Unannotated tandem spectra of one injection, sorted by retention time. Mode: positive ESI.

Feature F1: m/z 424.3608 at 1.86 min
weak, 0-20% | 133.0835,149.0251,155.0133,230.2484,239.1477,281.1765,282.1838,323.2127,342.2102,364.2641,407.2646,407.2887,407.3622
strong, 20-100% | 304.2158,323.1880,407.2493,407.3319,424.3584

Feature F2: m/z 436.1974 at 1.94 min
weak, 0-20% | 83.0524,117.0104,118.0146,135.0205,147.0201,148.0231,159.0212,166.0340,184.0453,215.0834,362.1029,379.1044,418.1678
strong, 20-100% | 165.0311,183.0419,229.0028,230.0058,380.1078

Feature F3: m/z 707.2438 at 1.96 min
weak, 0-20% | 146.8713,217.0184,232.9836,324.9056,393.1819,445.0193,455.7193,651.1802
strong, 20-100% | 427.0112,457.1521,513.2122,707.2440

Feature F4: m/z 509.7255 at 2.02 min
weak, 0-20% | 104.1101,492.3578
strong, 20-100% | 184.0757,492.3405

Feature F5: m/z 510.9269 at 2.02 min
weak, 0-20% | 60.0849,86.0984,125.0009,166.0653,185.0755,258.1123,327.2893,433.2761,493.3503,508.7365,508.7576
strong, 20-100% | 104.1083,184.0734,492.3447

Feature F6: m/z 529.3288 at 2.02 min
weak, 0-20% | 104.1087,118.9176,162.9435,184.0751,309.2145,327.2909,335.1165,366.1956,433.2018,445.2109,470.2729,473.1195,473.1433,485.1827,489.2318,492.3470,499.7851
strong, 20-100% | 529.3298

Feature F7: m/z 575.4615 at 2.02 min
weak, 0-20% | 81.0758,137.1358,139.1277,261.2456,279.2300,417.3466,431.3434,461.3557,515.2214,515.2430,539.4465
strong, 20-100% | 557.4518,575.4699

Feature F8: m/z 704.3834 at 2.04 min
weak, 0-20% | 104.1088,184.0742,492.3474,508.7595,704.3834
strong, 20-100% | 510.3553

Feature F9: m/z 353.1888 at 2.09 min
weak, 0-20% | 55.0571,83.0512,116.9679,127.0866,146.8728,147.0826,147.1180,148.8886,159.0210,195.0376,233.9841,250.9942,294.0072,311.0124
strong, 20-100% | 232.9825,293.0051,353.1880

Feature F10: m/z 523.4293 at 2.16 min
weak, 0-20% | 104.1091,125.0033,185.0767,195.0373,195.0531,391.3852,419.2997,450.1517,459.4136,463.3170,466.1733,469.3983,469.4217
strong, 20-100% | 184.0740,487.4141,505.3484,505.4261,523.4360

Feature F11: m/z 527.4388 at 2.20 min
weak, 0-20% | 59.0611,59.0692,86.0966,125.0077,184.0964,185.0729,187.0822,333.2360,393.1744,471.1254,486.3098,509.3588,510.4268,527.4396
strong, 20-100% | 184.0750,186.0772,457.1509

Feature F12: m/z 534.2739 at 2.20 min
weak, 0-20% | 83.0502,244.9977,279.1166,321.0208,321.0319,377.0908,397.0388,439.1223,474.2490,489.2126,493.2094
strong, 20-100% | 433.1530,534.2737

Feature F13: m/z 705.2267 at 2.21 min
weak, 0-20% | 364.8986,449.0292,455.1348,511.0851,645.0035,645.1522,664.3780
strong, 20-100% | 217.0190,448.9925,511.1999,705.2285

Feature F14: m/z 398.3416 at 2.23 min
weak, 0-20% | 59.0660,277.2112,295.1935,295.2656,314.2108,314.2245,315.2061,316.1667,320.2488,338.2314,338.2593,339.2783,357.2205,380.3006
strong, 20-100% | 279.2177,296.1988,297.1988,398.3408

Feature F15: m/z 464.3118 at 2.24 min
weak, 0-20% | 171.1386,195.0346,205.1604,206.9358,279.1192,282.0503,295.0003,310.3054,343.0175,404.1218,428.0208,446.1107,446.1629
strong, 20-100% | 292.2959,446.3048,464.3182

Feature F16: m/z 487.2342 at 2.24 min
weak, 0-20% | 146.8723,148.8901,217.1089,235.1109,281.0700,293.0121,342.9188,425.6733,445.0206,446.1151,448.9860,487.2329
strong, 20-100% | 232.9828,324.9074,427.0125

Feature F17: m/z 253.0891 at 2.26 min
weak, 0-20% | 88.9382,114.9539,134.9787,152.9898,159.0147,253.0894
strong, 20-100% | 59.0639,116.9683,195.0361

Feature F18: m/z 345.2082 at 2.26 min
weak, 0-20% | 170.0222,242.0111,266.9541,285.9664,295.1961,301.0267,328.0852
strong, 20-100% | 345.2096

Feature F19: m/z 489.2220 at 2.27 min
weak, 0-20% | 146.8732,148.8874,190.9397,250.9885,295.1852,377.1138
strong, 20-100% | 232.9835,294.9942,489.2234

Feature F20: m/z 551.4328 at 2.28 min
weak, 0-20% | 232.9792,233.9845,234.9857,295.2181,313.2088,319.1908,431.1137,431.1393,431.1735,489.2203,490.2283,491.2599,491.3097,510.3072,515.4184
strong, 20-100% | 295.1938,491.2281,551.4346

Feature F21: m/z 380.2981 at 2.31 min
weak, 0-20% | 149.0223,207.1947,280.2193,320.2477,380.3018
strong, 20-100% | 279.2153,297.2375

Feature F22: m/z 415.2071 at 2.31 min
weak, 0-20% | 171.0124,217.0130,294.2619,303.0824,313.2025,313.2194,355.2236
strong, 20-100% | 295.1948,415.2084

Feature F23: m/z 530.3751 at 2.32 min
weak, 0-20% | 104.1056,131.0068,146.8733,148.8884,161.0161,232.2580,250.9921,341.3125,347.3090,429.1343,507.2321
strong, 20-100% | 232.9822,471.3059,489.2245,530.3779

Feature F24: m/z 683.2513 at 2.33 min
weak, 0-20% | 104.1081,195.0330,232.9679,232.9857,324.9068,427.0432,429.0152,445.0197,489.3488,544.1844,554.3343,623.0516,647.2874
strong, 20-100% | 427.0110,554.8428,683.2469

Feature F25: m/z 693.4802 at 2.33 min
weak, 0-20% | 184.0716,554.2366,635.4746,652.3828,676.4626
strong, 20-100% | 573.4257,633.4328

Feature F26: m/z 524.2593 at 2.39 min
weak, 0-20% | 86.0992,125.0001,166.0627,258.1094,341.3081,447.2917,522.7116
strong, 20-100% | 104.1087,184.0740,506.3591

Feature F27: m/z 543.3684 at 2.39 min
weak, 0-20% | 86.0983,240.0995,286.9451,323.2217,373.1940,447.2133,503.2442,541.7187
strong, 20-100% | 104.1082,162.9472,316.9505,341.3088,447.2863,459.2245,506.2931,506.3605,513.8102,541.6274

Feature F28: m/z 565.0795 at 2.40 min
weak, 0-20% | 116.9684,184.8550,268.9480,282.1668,295.0055,310.9983,329.0051,329.0295,353.0430,524.3745
strong, 20-100% | 195.0355,371.0529

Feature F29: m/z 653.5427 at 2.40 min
weak, 0-20% | 59.0648,104.1092,184.0737,185.0766,195.0448,217.0115,321.2148,525.3739,546.3480,593.2291,636.2933
strong, 20-100% | 653.5484

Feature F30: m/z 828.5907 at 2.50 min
weak, 0-20% | 104.1075,184.0746,546.2610,546.3503,588.3370,634.4457,645.4751,768.5348,769.4531,779.9320,787.5471,797.9518,810.4504,810.4849,810.5105,811.3199,825.9118
strong, 20-100% | 828.5966

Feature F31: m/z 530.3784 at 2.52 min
weak, 0-20% | 104.1084,131.0090,279.9418,321.2090,321.2263,341.3051,410.1003,427.2747,427.2842,429.1254,445.3386,489.1855,489.3218
strong, 20-100% | 471.3040,530.3778

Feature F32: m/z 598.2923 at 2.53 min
weak, 0-20% | 104.1030,104.1090,163.1101,203.1422,459.2189,506.2870,538.2192,538.2494,581.2382
strong, 20-100% | 219.1748,598.2916

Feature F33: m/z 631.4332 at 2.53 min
weak, 0-20% | 104.1080,241.0760,327.2284,341.3078,353.2178,487.2771,571.1732,571.2492,571.3266,589.3347,613.2000,613.2408
strong, 20-100% | 546.3519,631.4349

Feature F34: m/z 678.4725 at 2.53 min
weak, 0-20% | 59.0680,104.1080,185.0740,618.2491,660.4636
strong, 20-100% | 184.0719,618.1862,637.3218,640.4880

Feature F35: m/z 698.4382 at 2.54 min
weak, 0-20% | 59.0696,195.0368,415.9658,461.2676,504.3263,526.1780,526.1982,581.2484,582.2466,582.2834,637.3113,638.2852,638.3319
strong, 20-100% | 515.3701,638.3057,639.3673,698.4352

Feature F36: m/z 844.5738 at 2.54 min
weak, 0-20% | 184.0734,427.0124,503.2430,506.2823,562.3152,650.4328,650.4529,650.4738,784.3622,784.4768,785.4273,786.5306
strong, 20-100% | 844.5699

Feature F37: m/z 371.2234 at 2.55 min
weak, 0-20% | 59.0638,88.9357,114.9511,118.9870,159.0138,237.0868,268.9439,310.9971,353.0405,353.0525
strong, 20-100% | 116.9682,195.0355,329.0041

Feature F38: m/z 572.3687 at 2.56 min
weak, 0-20% | 104.1050,146.9804,440.1708,467.2534,531.1594
strong, 20-100% | 513.2972,572.3637

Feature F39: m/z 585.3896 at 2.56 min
weak, 0-20% | 163.1146,195.0379,203.1456,204.1440,205.1477,437.2252,465.3193,512.3071,525.2607,568.3815
strong, 20-100% | 219.1746,220.1780,221.1809,585.3904

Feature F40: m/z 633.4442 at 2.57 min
weak, 0-20% | 241.1319,299.1401,299.1584,335.1917,353.1997,355.2062,429.1742,439.1475,515.2368,615.2622,631.4254
strong, 20-100% | 633.4402

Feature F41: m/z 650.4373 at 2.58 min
weak, 0-20% | 86.0979,124.9981,239.0456,337.0240,393.0828,469.1190,525.1771,581.2411,581.2823,637.3099,648.3332,648.4014
strong, 20-100% | 184.0734,650.4346

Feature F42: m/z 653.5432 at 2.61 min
weak, 0-20% | 59.0643,184.0744,185.0759,371.2164,371.2299,525.1815,597.2487,617.4619,636.3009
strong, 20-100% | 581.2422,637.3011,653.5425

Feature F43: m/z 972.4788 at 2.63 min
weak, 0-20% | 525.1795,581.2431,972.4836
strong, 20-100% | 637.3051,654.3325

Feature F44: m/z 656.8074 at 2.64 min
weak, 0-20% | 337.0381,393.0904,395.0966,470.1300,525.1780,527.1823,527.2179,582.2427,638.3040,638.3373,640.3204,648.3010,654.3301,656.8077
strong, 20-100% | 581.2402,583.2484,637.3026,639.3088

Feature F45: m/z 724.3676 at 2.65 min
weak, 0-20% | 88.0785,441.9880,637.2986,659.3052,694.3106
strong, 20-100% | 659.2811,724.3687

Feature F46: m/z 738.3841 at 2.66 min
weak, 0-20% | 100.1102,101.0737,102.0920,102.1276,337.0255,525.1729,581.2792,637.7245,659.2672,659.2859,720.3099,736.2811
strong, 20-100% | 581.2482,637.3069,738.3854

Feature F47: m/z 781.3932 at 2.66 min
weak, 0-20% | 313.1219,369.1828,652.2447,660.2580,660.2706,660.3007,708.3025,708.3512,718.3115,721.3001,739.3041,740.2557,766.2733
strong, 20-100% | 764.3649,781.3986

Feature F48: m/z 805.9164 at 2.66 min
weak, 0-20% | 321.2166,393.0840,525.1804,525.1944,665.2758,769.3721,797.9077
strong, 20-100% | 581.2398,637.3032,656.2767,797.4061,805.9163

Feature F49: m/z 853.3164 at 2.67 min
weak, 0-20% | 793.2307,850.5933,850.6591
strong, 20-100% | 217.0175,659.2850,853.3140

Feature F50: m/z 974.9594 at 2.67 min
weak, 0-20% | 525.1733,581.2388,582.2480,635.2857,638.3099,639.3104,640.3060,654.3306,655.3466,656.7892,656.8397,657.3522,658.3718,957.5067,966.4431
strong, 20-100% | 637.3036,659.2844

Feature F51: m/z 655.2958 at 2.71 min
weak, 0-20% | 337.0239,338.0272,393.0860,394.0892,470.1201,525.1793,526.1826,581.2417,636.2856,637.3038
strong, 20-100% | 582.2453,638.3077

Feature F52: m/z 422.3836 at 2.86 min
weak, 0-20% | 85.1062,89.0620,133.0872,149.0254,195.0358,301.2719,327.0461,339.2093,339.2400,377.2694,387.2729,387.3232,405.3054
strong, 20-100% | 151.0952,319.2844,321.2103,405.3583,422.3828

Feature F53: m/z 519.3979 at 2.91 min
weak, 0-20% | 195.0332,217.0221,217.1946,303.2268,325.2689
strong, 20-100% | 239.1609,519.4021

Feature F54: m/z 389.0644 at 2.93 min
weak, 0-20% | 114.9516,134.9800,152.9904,329.0110,371.0548,389.0654
strong, 20-100% | 116.9688,195.0361

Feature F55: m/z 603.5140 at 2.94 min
weak, 0-20% | 59.0658,119.0870,305.2594,435.1684,543.3732,545.2846
strong, 20-100% | 323.2770,603.5127

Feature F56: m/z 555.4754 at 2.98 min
weak, 0-20% | 59.0627,73.0482,195.0371,207.0280,208.0319,224.0629,265.0208,266.9983,268.0074,281.0538,282.0529,451.2083,538.1492
strong, 20-100% | 223.0654,355.0704,356.0727,371.1011,372.0994

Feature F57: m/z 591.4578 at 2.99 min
weak, 0-20% | 123.1174,195.0391,201.0385,229.0052,337.2368,367.0945,427.0127,531.2274,531.3395,555.4292,573.4545,574.3492
strong, 20-100% | 591.4557

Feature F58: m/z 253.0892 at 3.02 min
weak, 0-20% | 88.9384,114.9513,114.9597,134.9770,152.9885
strong, 20-100% | 59.0637,116.9688,195.0361

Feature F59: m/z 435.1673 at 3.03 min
weak, 0-20% | 183.0402
strong, 20-100% | 116.9726,195.0395,229.0018,435.1704

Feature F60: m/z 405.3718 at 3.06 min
weak, 0-20% | 123.1181,149.0229,322.2184
strong, 20-100% | 116.9682,195.0381,323.2224

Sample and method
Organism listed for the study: Homo sapiens/Rattus norvegicus
Method: QTOF positive mode
Data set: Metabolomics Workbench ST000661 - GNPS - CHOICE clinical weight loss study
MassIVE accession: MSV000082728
